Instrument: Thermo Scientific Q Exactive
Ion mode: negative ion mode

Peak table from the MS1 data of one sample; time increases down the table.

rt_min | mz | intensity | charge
3.31 | 78.941 | 4.2e4 | -
3.31 | 310.902 | 4.0e4 | -
3.32 | 96.977 | 1.5e5 | -
3.33 | 130.087 | 2.2e5 | -
3.33 | 232.979 | 1.2e5 | -
3.33 | 165.894 | 6.1e4 | -
3.33 | 94.951 | 5.8e4 | -
3.33 | 148.906 | 5.1e4 | -
3.33 | 155.947 | 4.8e4 | -
3.33 | 182.825 | 4.7e4 | -
3.34 | 330.861 | 1.4e5 | 1
3.34 | 232.924 | 9.1e4 | -
3.34 | 95.010 | 6.1e4 | -
3.34 | 169.017 | 5.9e4 | -
3.34 | 165.040 | 5.2e4 | -
3.35 | 108.996 | 3.1e5 | -
3.35 | 167.851 | 1.5e5 | -
3.35 | 146.908 | 1.3e5 | -
3.35 | 147.946 | 6.1e4 | -
3.35 | 222.765 | 5.3e4 | -
3.35 | 253.883 | 4.3e4 | -
3.35 | 176.983 | 3.9e4 | -
3.36 | 186.973 | 4.5e4 | -
3.37 | 157.997 | 3.3e5 | -
3.37 | 116.071 | 1.1e5 | -
3.37 | 224.763 | 3.8e4 | -
3.38 | 116.934 | 3.4e5 | -
3.38 | 157.053 | 6.6e4 | -
3.39 | 165.040 | 5.2e4 | -
3.40 | 194.940 | 5.3e4 | -
3.40 | 255.881 | 4.6e4 | -
3.42 | 157.053 | 1.1e5 | -
3.42 | 135.045 | 9.1e4 | -
3.43 | 283.415 | 4.2e4 | -
3.45 | 91.055 | 6.7e4 | -
3.45 | 115.003 | 3.7e4 | -
3.46 | 281.248 | 1.8e5 | 1
3.46 | 361.064 | 5.4e4 | -
3.46 | 236.953 | 5.1e4 | -
3.47 | 190.087 | 3.5e5 | -
3.48 | 157.053 | 1.5e5 | -
3.48 | 280.236 | 4.5e4 | -
3.48 | 309.170 | 4.5e4 | -
3.49 | 115.040 | 2.2e5 | 1
3.49 | 95.980 | 2.1e5 | -
3.49 | 122.024 | 4.6e4 | -
3.51 | 191.090 | 4.1e4 | -
3.52 | 279.233 | 2.4e5 | -
3.52 | 135.045 | 1.1e5 | -
3.53 | 406.167 | 1.1e5 | 1
3.54 | 336.898 | 1.1e5 | -
3.54 | 241.073 | 4.9e4 | -
3.55 | 300.968 | 5.8e4 | -
3.56 | 447.134 | 1.8e5 | 1
3.56 | 129.008 | 4.9e4 | -
3.57 | 160.065 | 1.8e5 | -
3.57 | 269.248 | 9.3e4 | 1
3.57 | 221.082 | 7.3e4 | -
3.59 | 143.991 | 1.8e5 | 1
3.59 | 255.104 | 1.5e5 | 1
3.59 | 218.082 | 9.1e4 | -
3.60 | 159.058 | 3.3e5 | 1
3.60 | 116.934 | 2.0e5 | -
3.60 | 129.009 | 6.4e4 | -
3.60 | 130.931 | 4.5e4 | -
3.61 | 143.990 | 2.1e5 | 1
3.61 | 157.053 | 2.0e5 | -
3.61 | 255.102 | 1.5e5 | 1
3.61 | 169.040 | 1.1e5 | 1
3.62 | 92.050 | 1.6e5 | -
3.62 | 315.254 | 7.4e4 | -
3.63 | 248.997 | 7.8e4 | -
3.63 | 215.082 | 6.9e4 | -
3.63 | 131.037 | 4.4e4 | -
3.63 | 128.050 | 3.8e4 | -
3.64 | 132.045 | 1.9e5 | -
3.64 | 414.301 | 1.5e5 | 1
3.64 | 156.045 | 9.9e4 | -
3.64 | 146.052 | 8.4e4 | -
3.64 | 93.009 | 4.1e4 | -
3.65 | 144.100 | 2.2e5 | 1
3.65 | 156.065 | 1.2e5 | -
3.65 | 157.077 | 6.0e4 | -
3.65 | 146.050 | 4.3e4 | -
3.65 | 253.217 | 3.9e4 | -
3.66 | 176.071 | 3.5e5 | 1
3.66 | 92.050 | 1.6e5 | -
3.66 | 135.045 | 1.3e5 | 1
3.66 | 120.045 | 1.1e5 | -
3.66 | 225.139 | 5.0e4 | -
3.68 | 131.069 | 2.1e5 | -
3.68 | 257.239 | 1.6e5 | -
3.68 | 169.077 | 7.6e4 | 1
3.68 | 295.182 | 4.4e4 | -
3.69 | 255.364 | 1.3e5 | -
3.69 | 351.221 | 4.0e4 | -
3.70 | 211.036 | 2.3e5 | -
3.70 | 200.093 | 4.5e4 | -
3.71 | 237.109 | 4.1e4 | -
3.72 | 144.101 | 1.7e5 | -
